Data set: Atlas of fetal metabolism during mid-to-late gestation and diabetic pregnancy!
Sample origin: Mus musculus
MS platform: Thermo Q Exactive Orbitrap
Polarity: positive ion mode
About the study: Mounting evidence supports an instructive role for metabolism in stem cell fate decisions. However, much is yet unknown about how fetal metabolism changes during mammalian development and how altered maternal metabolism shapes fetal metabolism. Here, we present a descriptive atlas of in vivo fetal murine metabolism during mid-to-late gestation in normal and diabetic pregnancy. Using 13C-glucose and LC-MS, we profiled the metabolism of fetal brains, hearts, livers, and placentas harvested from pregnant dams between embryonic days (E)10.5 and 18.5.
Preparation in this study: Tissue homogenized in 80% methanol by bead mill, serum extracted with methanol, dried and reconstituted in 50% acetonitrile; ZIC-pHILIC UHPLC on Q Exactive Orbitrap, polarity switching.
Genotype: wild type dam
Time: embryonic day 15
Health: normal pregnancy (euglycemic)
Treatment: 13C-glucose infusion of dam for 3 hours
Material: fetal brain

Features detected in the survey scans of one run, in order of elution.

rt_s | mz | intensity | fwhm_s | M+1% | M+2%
813 | 354.2835 | 4.9e3 | 94 | - | -
817 | 190.1313 | 7.4e4 | 27 | - | -
817 | 189.1052 | 3.8e4 | 24 | - | -
817 | 189.0631 | 3.5e4 | 31 | - | -
817 | 189.1271 | 3.3e4 | 24 | - | -
817 | 189.2008 | 2.8e4 | 20 | - | -
817 | 172.1075 | 1.2e4 | 20 | - | -
817 | 400.8860 | 9.5e3 | 68 | - | -
817 | 177.0542 | 6.2e3 | 292 | - | -
817 | 202.1434 | 5.7e3 | 90 | - | -
817 | 156.1380 | 4.9e3 | 73 | - | -
820 | 396.9125 | 9.3e3 | 282 | - | -
820 | 240.1700 | 6.5e3 | 293 | - | -
820 | 198.0069 | 5.4e3 | 59 | - | -
820 | 300.2006 | 4.9e3 | 52 | - | -
823 | 157.0797 | 8.3e3 | 118 | - | -
823 | 200.1276 | 7.0e3 | 336 | - | -
823 | 268.1896 | 4.5e3 | 42 | - | -
823 | 331.0010 | 4.2e3 | 21 | - | -
827 | 118.0819 | 4.7e3 | 102 | - | -
827 | 223.9856 | 4.0e3 | 31 | - | -
830 | 262.8873 | 7.1e4 | 28 | - | -
830 | 306.8510 | 1.2e4 | 24 | - | -
830 | 300.8430 | 9.1e3 | 21 | - | -
830 | 366.9092 | 9.0e3 | 17 | - | -
830 | 469.0190 | 8.0e3 | 21 | - | -
830 | 278.8610 | 7.5e3 | 21 | - | -
830 | 473.9745 | 6.1e3 | 24 | - | -
830 | 360.9048 | 5.8e3 | 21 | - | -
830 | 153.1270 | 5.5e3 | 262 | - | -
830 | 171.0872 | 5.4e3 | 35 | - | -
834 | 274.9583 | 8.4e4 | 28 | - | -
834 | 212.1769 | 5.8e4 | 20 | - | -
834 | 279.9138 | 4.3e4 | 28 | - | -
834 | 284.8691 | 4.0e4 | 28 | - | -
834 | 325.8955 | 1.2e4 | 28 | - | -
834 | 495.8472 | 6.8e3 | 17 | - | -
834 | 344.9273 | 6.6e3 | 14 | - | -
834 | 320.9267 | 6.1e3 | 28 | - | -
834 | 490.8912 | 5.9e3 | 17 | - | -
834 | 220.1322 | 5.3e3 | 204 | - | -
834 | 171.1201 | 5.3e3 | 116 | - | -
837 | 212.1214 | 1.1e4 | 60 | - | -
837 | 188.9573 | 6.5e3 | 237 | - | -
837 | 81.0452 | 5.3e3 | 48 | - | -
841 | 212.1735 | 4.3e4 | 21 | - | -
841 | 621.1915 | 7.4e3 | 60 | - | -
841 | 274.9303 | 5.7e3 | 120 | - | -
844 | 212.0602 | 6.0e4 | 119 | - | -
844 | 104.0590 | 8.0e3 | 105 | - | -
844 | 171.0530 | 5.4e3 | 106 | - | -
844 | 118.0905 | 4.9e3 | 35 | - | -
844 | 183.0975 | 4.8e3 | 35 | - | -
844 | 104.0744 | 4.6e3 | 102 | - | -
848 | 167.1062 | 5.5e3 | 262 | - | -
848 | 314.1781 | 3.8e3 | 28 | - | -
848 | 218.1015 | 3.7e3 | 32 | - | -
851 | 104.0672 | 4.5e3 | 95 | - | -
851 | 382.1987 | 4.1e3 | 49 | - | -
851 | 161.0918 | 3.8e3 | 25 | - | -
851 | 237.1225 | 3.6e3 | 28 | - | -
855 | 337.8978 | 1.5e5 | 25 | - | -
855 | 354.9242 | 9.9e4 | 25 | - | -
855 | 342.8532 | 3.9e4 | 25 | - | -
855 | 359.8797 | 3.8e4 | 25 | - | -
855 | 364.8350 | 2.8e4 | 28 | - | -
855 | 400.8939 | 1.2e4 | 21 | - | -
855 | 386.8166 | 9.6e3 | 25 | - | -
855 | 405.8490 | 7.9e3 | 21 | - | -
855 | 342.2009 | 7.8e3 | 175 | - | -
855 | 380.8091 | 4.7e3 | 18 | - | -
855 | 239.1482 | 4.1e3 | 60 | - | -
855 | 138.0659 | 4.0e3 | 39 | - | -
858 | 104.0821 | 8.0e3 | 265 | - | -
858 | 262.1234 | 4.4e3 | 28 | - | -
862 | 212.0577 | 3.3e4 | 14 | - | -
862 | 104.0427 | 8.9e3 | 165 | - | -
862 | 118.0523 | 8.7e3 | 272 | - | -
866 | 212.0114 | 7.0e4 | 67 | - | -
866 | 134.0807 | 6.2e3 | 293 | - | -
866 | 213.1229 | 5.0e3 | 94 | - | -
866 | 118.0905 | 4.8e3 | 49 | - | -
866 | 93.0653 | 3.9e3 | 21 | - | -
869 | 154.0858 | 5.8e3 | 87 | - | -
869 | 342.1687 | 5.0e3 | 265 | - | -
869 | 121.9730 | 4.2e3 | 28 | - | -
873 | 171.0879 | 6.1e3 | 196 | - | -
876 | 306.1801 | 4.4e3 | 113 | - | -
880 | 140.9587 | 5.0e3 | 282 | - | -
880 | 100.0396 | 4.9e3 | 32 | - | -
880 | 213.1313 | 4.1e3 | 60 | - | -
887 | 271.2258 | 4.8e3 | 172 | - | -
887 | 143.0700 | 4.3e3 | 77 | - | -
887 | 245.1488 | 4.1e3 | 53 | - | -
887 | 290.9046 | 3.7e3 | 25 | - | -
890 | 164.0664 | 2.1e5 | 426 | 5 | 16
890 | 123.0402 | 1.1e5 | 482 | - | -
890 | 212.1267 | 8.0e4 | 25 | - | -
890 | 193.0943 | 6.6e4 | 269 | - | -
890 | 137.9835 | 4.6e4 | 309 | - | -
